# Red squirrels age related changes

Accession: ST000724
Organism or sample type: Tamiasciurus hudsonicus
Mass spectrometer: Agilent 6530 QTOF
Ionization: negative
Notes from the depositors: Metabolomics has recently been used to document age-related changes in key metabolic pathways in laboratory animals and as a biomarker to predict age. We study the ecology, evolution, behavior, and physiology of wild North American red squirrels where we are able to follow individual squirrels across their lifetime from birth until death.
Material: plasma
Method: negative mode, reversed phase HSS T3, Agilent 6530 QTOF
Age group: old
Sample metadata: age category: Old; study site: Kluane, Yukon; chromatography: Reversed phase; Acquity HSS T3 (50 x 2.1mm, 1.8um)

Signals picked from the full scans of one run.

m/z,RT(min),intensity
212.002,3.65,1.1e4
203.083,3.67,5.0e5
145.051,3.67,3.3e5
407.173,3.67,1.6e5
411.164,3.67,1.3e4
371.122,3.67,1.3e4
429.154,3.68,3.9e4
239.059,3.68,3.5e4
261.041,3.71,1.5e4
271.071,3.72,1.6e4
181.050,3.92,6.9e4
254.081,3.95,2.9e4
218.104,3.95,2.1e4
156.066,4.02,2.7e4
160.841,4.08,1.0e4
285.062,4.10,2.9e5
571.131,4.10,3.4e4
307.043,4.10,2.0e4
593.113,4.10,1.1e4
190.054,4.18,9.6e3
269.066,4.35,3.6e4
158.082,4.38,9.5e3
129.056,4.47,3.4e5
197.043,4.48,1.5e4
242.996,4.72,1.8e4
197.043,4.86,1.8e4
281.100,4.87,1.5e4
129.056,4.87,6.0e5
330.096,4.92,9.9e3
178.051,4.92,1.6e5
137.024,5.17,1.8e4
205.024,5.45,1.8e4
194.996,5.46,1.1e4
137.037,5.47,2.9e4
199.058,5.65,1.3e4
131.071,5.66,1.1e5
212.979,5.75,5.2e4
168.989,5.75,3.5e4
192.066,5.77,1.6e4
250.072,5.83,1.2e4
159.066,5.87,1.2e4
165.019,5.90,3.6e4
131.071,6.31,2.0e4
361.130,6.49,2.1e4
131.071,6.55,3.2e4
165.056,6.66,7.5e4
345.135,6.73,2.5e4
172.098,6.98,1.2e4
163.040,7.04,9.6e3
165.055,7.22,2.6e4
172.098,7.33,6.5e4
345.135,7.55,8.2e4
204.066,7.56,1.1e4
165.032,7.64,1.2e4
112.986,7.82,1.5e4
206.082,7.87,2.4e4
295.082,8.00,3.9e4
196.025,8.08,1.1e4
245.093,8.09,2.6e4
202.108,8.39,9.6e3
137.024,8.40,2.6e4
173.082,8.45,3.4e4
505.976,8.63,1.6e4
691.278,8.65,2.2e6
345.135,8.65,1.5e6
713.260,8.65,2.1e5
691.506,8.65,1.6e5
381.111,8.65,1.3e5
239.144,8.65,1.0e4
816.142,8.68,1.3e4
413.122,8.69,3.7e4
403.093,8.71,1.1e4
204.066,8.76,1.2e4
311.092,8.81,5.7e4
236.092,8.89,1.3e4
347.151,9.07,2.4e5
695.308,9.07,3.6e4
383.127,9.07,3.2e4
415.138,9.07,1.9e4
309.077,9.56,1.5e4
281.082,10.11,1.2e4
179.035,10.67,1.8e4
473.146,10.70,1.1e4
187.098,10.94,2.2e5
209.079,10.94,1.8e4
203.129,11.23,1.2e4
159.102,11.91,3.5e4
273.170,12.00,1.0e4
345.156,12.25,3.8e4
157.087,12.27,1.7e4
345.155,12.64,1.8e4
345.155,12.92,1.4e4
201.112,13.18,1.2e4
385.187,13.18,1.1e4
159.102,13.28,8.1e4
411.239,13.56,1.2e4
395.163,13.60,1.8e4
405.192,13.60,1.0e4
341.124,13.65,8.6e4
185.118,13.75,2.9e4
341.124,13.89,2.5e4
407.209,14.03,1.9e5
397.180,14.03,8.9e4
359.172,14.30,1.4e4
343.140,14.35,1.1e4
514.285,14.49,1.0e4
451.198,14.69,4.6e4
451.198,14.82,1.9e4
577.135,14.89,2.0e4
383.114,15.06,1.3e4
215.128,15.08,1.8e4
229.144,15.21,6.0e4
360.239,15.32,2.6e4
510.254,15.47,1.3e4
453.213,15.50,2.8e4
185.118,15.61,1.1e4
547.219,15.73,1.0e4
453.214,15.76,6.1e4
514.285,15.76,2.3e4
253.144,15.92,1.2e4
453.213,15.95,2.6e4
530.280,16.00,1.5e4
242.176,16.00,9.3e3
185.118,16.05,6.7e4
307.061,16.05,3.1e4
549.235,16.38,9.7e3
455.229,16.50,5.1e4
187.134,16.52,1.3e4
514.284,16.59,1.0e4
530.280,16.60,1.0e4
329.234,16.94,2.7e4
343.176,17.00,6.1e4
402.250,17.22,1.5e4
309.171,17.47,9.4e3
187.134,17.49,2.1e5
255.121,17.50,1.4e4
194.082,17.53,5.5e4
293.175,17.57,1.6e4
388.270,17.61,1.9e4
403.250,17.97,4.4e4
541.337,18.03,1.3e4
213.149,18.29,1.4e4
339.102,18.29,1.2e4
423.275,18.32,1.6e4
572.243,18.48,9.3e3
582.272,18.52,4.4e4
160.842,18.53,1.0e4
514.286,18.53,2.3e6
257.819,18.54,1.0e4
255.822,18.55,9.9e3
197.807,18.56,1.5e4
195.811,18.56,1.3e4
972.477,18.58,1.8e4
950.494,18.58,1.5e4
596.044,18.58,9.9e3
435.204,18.58,5.0e5
871.413,18.58,5.0e4
471.179,18.58,2.3e4
503.190,18.59,1.5e4
215.165,18.68,2.9e4
578.355,18.99,4.6e4
541.338,19.07,3.0e4
515.232,19.07,1.0e4
413.218,19.09,2.3e4
464.302,19.11,1.3e4
395.207,19.18,1.0e4
329.233,19.27,1.2e4
371.207,19.29,1.7e4
416.302,19.39,5.2e4
437.219,19.43,3.3e5
505.205,19.43,2.2e4
875.443,19.43,2.0e4
473.195,19.43,1.7e4
315.196,19.46,1.0e4
583.313,19.53,1.3e4
556.326,19.57,1.4e4
215.165,19.62,1.5e4
525.344,19.68,1.2e5
515.315,19.68,3.1e4
375.203,19.78,1.4e4
411.202,19.80,2.6e4
239.165,19.85,1.9e4
395.208,19.86,1.7e4
433.259,19.96,1.1e4
347.207,20.01,2.7e4
525.345,20.02,7.2e5
995.660,20.02,4.4e4
515.315,20.03,1.5e5
566.278,20.18,1.1e4
498.291,20.19,2.3e5
257.176,20.19,2.8e4
311.223,20.24,3.1e4
611.380,20.33,1.4e4
313.238,20.38,1.3e4
385.224,20.41,8.8e4
221.155,20.44,1.5e4
397.224,20.53,1.1e5
465.213,20.53,9.3e3
475.269,20.59,2.6e4
465.238,20.59,1.1e4
407.281,20.59,2.8e5
453.286,20.59,8.0e4
443.258,20.59,6.3e4
498.290,20.59,5.5e4
815.568,20.59,3.6e4
837.550,20.59,1.0e4
391.285,20.69,9.7e3
293.212,20.71,1.2e4
373.223,20.79,1.8e4
315.197,20.81,1.3e4
444.333,20.83,1.1e4
112.986,20.86,1.9e4
315.254,20.88,3.3e4
445.296,20.97,3.7e4
241.180,21.01,3.1e4
313.181,21.02,1.1e4
116.928,21.04,1.0e4
361.223,21.08,1.7e4
130.944,21.10,1.5e4
100.934,21.10,1.2e4
376.225,21.10,1.1e4
309.207,21.24,2.3e4
458.312,21.27,1.1e4
315.254,21.29,3.3e4
285.207,21.29,3.6e4
266.151,21.35,1.4e4
389.270,21.35,9.8e3
265.148,21.39,9.4e4
295.228,21.45,4.0e4
271.228,21.53,2.2e4
315.197,21.55,3.4e4
753.407,21.56,1.6e4
376.201,21.56,1.6e4
243.196,21.59,1.3e4
295.228,21.59,1.1e5
293.212,21.60,9.5e3
512.300,21.64,6.5e4
502.272,21.64,1.1e4
297.153,21.69,1.4e4
271.228,21.69,9.9e3
375.239,21.70,9.7e3
552.288,21.70,9.6e3
311.224,21.71,2.8e5
562.316,21.71,5.3e4
333.205,21.71,2.7e4
552.286,21.71,1.0e4
359.223,21.72,1.2e4
277.145,21.73,6.7e4
457.272,21.73,1.4e4
345.132,21.73,1.0e4
467.302,21.74,2.8e4
474.263,21.75,9.2e3
538.316,21.77,1.3e4
116.928,21.79,1.4e4
295.228,21.79,2.8e4
391.286,21.80,9.3e4
427.263,21.80,1.6e4
437.291,21.80,9.8e3
378.243,21.83,7.0e4
319.228,21.83,9.5e3
365.232,21.83,9.4e3
337.239,21.84,5.3e4
199.170,21.84,2.6e4
361.206,21.86,2.5e4
120.997,21.86,1.7e4
562.317,21.87,4.2e5
552.288,21.87,6.0e4
630.304,21.87,2.2e4
526.316,21.87,1.5e4
814.561,21.88,1.2e4
429.301,21.88,1.0e4
297.244,21.89,1.2e5
343.082,21.89,3.2e4
333.219,21.89,1.1e4
474.263,21.89,4.1e4
894.519,21.90,4.5e4
445.188,21.90,3.9e4
755.411,21.92,6.7e5
377.202,21.92,6.5e5
136.992,21.92,4.6e5
413.178,21.92,1.4e5
477.127,21.92,1.1e5
777.392,21.92,8.6e4
538.043,21.92,3.3e4
496.101,21.92,2.7e4
73.030,21.92,1.2e4
197.808,21.92,1.1e4
542.038,21.92,1.1e4
195.811,21.92,9.9e3
870.519,21.93,4.6e4
357.265,21.93,1.6e4
435.160,21.94,1.9e4
538.316,21.94,7.1e4
349.239,21.94,7.0e4
528.287,21.94,1.1e4
429.301,21.96,1.9e4
475.306,21.96,1.7e4
487.306,21.98,1.2e4
632.319,22.00,3.2e4
249.150,22.00,1.6e4
564.332,22.01,8.5e5
554.303,22.01,9.8e4
504.309,22.01,9.6e3
995.610,22.03,1.6e4
383.224,22.03,1.3e4
317.213,22.03,1.0e4
391.288,22.03,9.7e3
476.279,22.04,2.3e5
588.332,22.04,1.5e5
526.316,22.04,1.0e5
578.303,22.04,2.1e4
377.271,22.04,1.7e4
516.286,22.04,1.5e4
144.923,22.04,1.2e4
544.266,22.04,9.6e3
100.934,22.04,2.9e4
612.328,22.04,1.5e4
460.364,22.05,2.5e4
450.335,22.05,2.2e4
380.257,22.05,1.8e4
500.279,22.06,7.4e4
524.279,22.07,1.5e4
321.174,22.09,4.0e4
130.944,22.09,3.7e4
313.239,22.09,7.6e4
335.220,22.09,1.2e4
885.550,22.09,9.3e3
297.244,22.10,8.3e4
632.319,22.11,2.9e4
554.303,22.12,9.0e4
564.332,22.13,1.1e6
367.247,22.13,2.2e4
504.310,22.13,1.3e4
955.710,22.14,2.5e4
621.508,22.14,1.6e4
299.260,22.14,7.4e5
818.593,22.14,9.4e4
335.235,22.15,2.3e4
842.591,22.15,1.4e4
476.279,22.16,9.2e5
588.332,22.16,1.4e5
612.330,22.16,1.1e4
578.304,22.16,1.0e4
500.280,22.17,3.1e5
995.612,22.17,6.5e4
524.279,22.17,4.0e4
953.563,22.17,9.9e3
971.611,22.19,2.8e4
794.592,22.19,2.7e4
540.332,22.19,3.9e5
530.302,22.19,4.1e4
452.279,22.20,2.1e4
608.320,22.20,1.2e4
552.331,22.21,1.6e4
349.239,22.22,2.2e4
257.212,22.23,1.3e4
375.254,22.23,1.1e4
213.186,22.23,1.0e4
590.346,22.24,4.3e4
321.174,22.24,3.9e4
130.944,22.25,3.6e4
100.934,22.25,2.5e4
116.928,22.25,1.2e4
363.255,22.26,1.7e5
319.264,22.26,1.2e4
385.236,22.26,1.1e4
297.244,22.27,9.3e4
608.319,22.28,2.6e4
858.588,22.28,1.8e4
339.255,22.28,1.6e4
530.303,22.29,9.1e4
540.332,22.30,1.2e6
480.309,22.31,1.6e4
526.294,22.31,1.3e4
452.279,22.32,1.8e5
400.213,22.32,1.9e4
299.203,22.33,4.7e4
794.535,22.33,1.9e4
947.610,22.33,1.3e4
631.476,22.33,9.6e3
566.347,22.34,1.3e5
367.192,22.34,1.3e4
478.294,22.34,8.9e4
413.270,22.34,1.2e4
590.347,22.36,1.8e5
502.293,22.36,3.8e4
580.319,22.36,2.0e4
251.201,22.37,1.3e4
431.282,22.37,9.4e3
614.347,22.39,1.0e5
604.318,22.39,1.4e4
305.179,22.39,5.1e4
526.295,22.40,5.9e4
551.360,22.40,1.5e4
556.319,22.41,7.4e4
566.348,22.43,1.0e6
566.552,22.43,6.7e4
506.326,22.43,1.1e4
478.296,22.44,6.8e5
400.215,22.44,9.7e3
